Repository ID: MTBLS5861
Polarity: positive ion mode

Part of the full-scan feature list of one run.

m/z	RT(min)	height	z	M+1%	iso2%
170.0820	0.44	4.3e4	-	-	-
364.1854	0.44	4.1e4	-	-	-
619.2819	0.44	4.0e4	-	-	-
484.2447	0.44	3.7e4	-	-	-
383.1548	0.44	3.5e4	-	-	-
502.1813	0.44	3.4e4	-	-	-
435.1430	0.44	3.4e4	-	-	-
486.1860	0.44	3.3e4	-	-	-
371.1176	0.44	2.9e4	-	-	-
197.0939	0.44	2.7e4	-	-	-
423.1496	0.47	1.1e5	-	-	-
415.1728	0.47	9.8e4	-	-	-
351.1272	0.47	8.2e4	-	-	-
289.0924	0.47	5.7e4	-	-	-
456.1747	0.47	5.6e4	-	-	-
291.1071	0.47	4.9e4	-	-	-
393.1378	0.47	3.3e4	-	-	-
522.1987	0.47	3.0e4	-	-	-
363.1262	0.47	2.9e4	-	-	-
152.0707	0.47	2.7e4	-	-	-
347.1248	0.50	3.0e4	-	-	-
434.1916	0.53	1.2e5	-	-	-
230.1876	0.53	7.7e4	-	-	-
359.1901	0.53	4.1e4	-	-	-
529.2344	0.53	2.7e4	-	-	-
367.2130	0.56	8.2e4	-	-	-
381.1883	0.56	7.4e4	-	-	-
407.2030	0.56	7.2e4	-	-	-
461.2340	0.56	6.7e4	1	49	-
389.1974	0.56	6.4e4	-	-	-
373.2008	0.56	6.4e4	-	-	-
385.2007	0.56	5.8e4	-	-	-
369.2256	0.56	5.5e4	-	-	-
365.1979	0.56	5.5e4	-	-	-
323.1886	0.56	5.4e4	-	-	-
309.2085	0.56	5.4e4	-	-	-
344.1914	0.56	5.3e4	-	-	-
352.2265	0.56	4.9e4	-	-	-
459.2214	0.56	4.9e4	-	-	-
651.3056	0.56	4.8e4	-	-	-
426.2050	0.56	4.8e4	-	-	-
471.2260	0.56	4.8e4	-	-	-
368.2165	0.56	4.6e4	-	-	-
292.1959	0.56	4.5e4	-	-	-
293.2139	0.56	4.3e4	-	-	-
364.2209	0.56	4.2e4	-	-	-
390.2002	0.56	4.1e4	-	-	-
322.2143	0.56	4.1e4	-	-	-
357.2107	0.56	4.1e4	-	-	-
376.1863	0.56	4.0e4	-	-	-
423.1806	0.56	4.0e4	-	-	-
342.2052	0.56	4.0e4	-	-	-
321.1795	0.56	4.0e4	-	-	-
470.2316	0.56	4.0e4	-	-	-
427.2293	0.56	3.9e4	-	-	-
360.1923	0.56	3.9e4	-	-	-
340.1879	0.56	3.8e4	-	-	-
408.2096	0.56	3.8e4	-	-	-
308.1979	0.56	3.7e4	-	-	-
331.1930	0.56	3.7e4	-	-	-
388.1864	0.56	3.6e4	-	-	-
295.1645	0.56	3.6e4	-	-	-
397.1718	0.56	3.6e4	-	-	-
417.1919	0.56	3.5e4	-	-	-
251.1764	0.56	3.5e4	-	-	-
358.2098	0.56	3.4e4	-	-	-
320.1965	0.56	3.4e4	-	-	-
332.1933	0.56	3.4e4	-	-	-
425.2148	0.56	3.4e4	-	-	-
324.1917	0.56	3.2e4	-	-	-
374.2073	0.56	3.2e4	-	-	-
350.2084	0.56	3.1e4	-	-	-
315.1970	0.56	3.1e4	-	-	-
326.2086	0.56	3.1e4	-	-	-
397.2552	0.56	3.1e4	-	-	-
329.1810	0.56	3.1e4	-	-	-
392.2171	0.56	3.1e4	-	-	-
363.1837	0.56	3.0e4	-	-	-
296.1984	0.56	2.9e4	-	-	-
313.1825	0.56	2.9e4	-	-	-
346.1756	0.56	2.8e4	-	-	-
348.1911	0.56	2.8e4	-	-	-
357.2454	0.56	2.7e4	-	-	-
394.2316	0.56	2.6e4	-	-	-
253.1550	0.56	2.6e4	-	-	-
547.2844	0.56	2.5e4	-	-	-
414.2048	0.56	2.5e4	-	-	-
421.1659	0.56	2.3e4	-	-	-
353.2485	0.59	1.2e5	-	-	-
351.2269	0.59	9.1e4	-	-	-
335.2335	0.59	8.4e4	-	-	-
369.2421	0.59	8.2e4	-	-	-
464.2559	0.59	7.6e4	-	-	-
349.2081	0.59	7.3e4	-	-	-
333.2159	0.59	6.7e4	-	-	-
321.2189	0.59	6.3e4	-	-	-
387.2549	0.59	6.2e4	-	-	-
525.3086	0.59	5.8e4	-	-	-
291.1984	0.59	5.8e4	-	-	-
405.2664	0.59	5.7e4	-	-	-
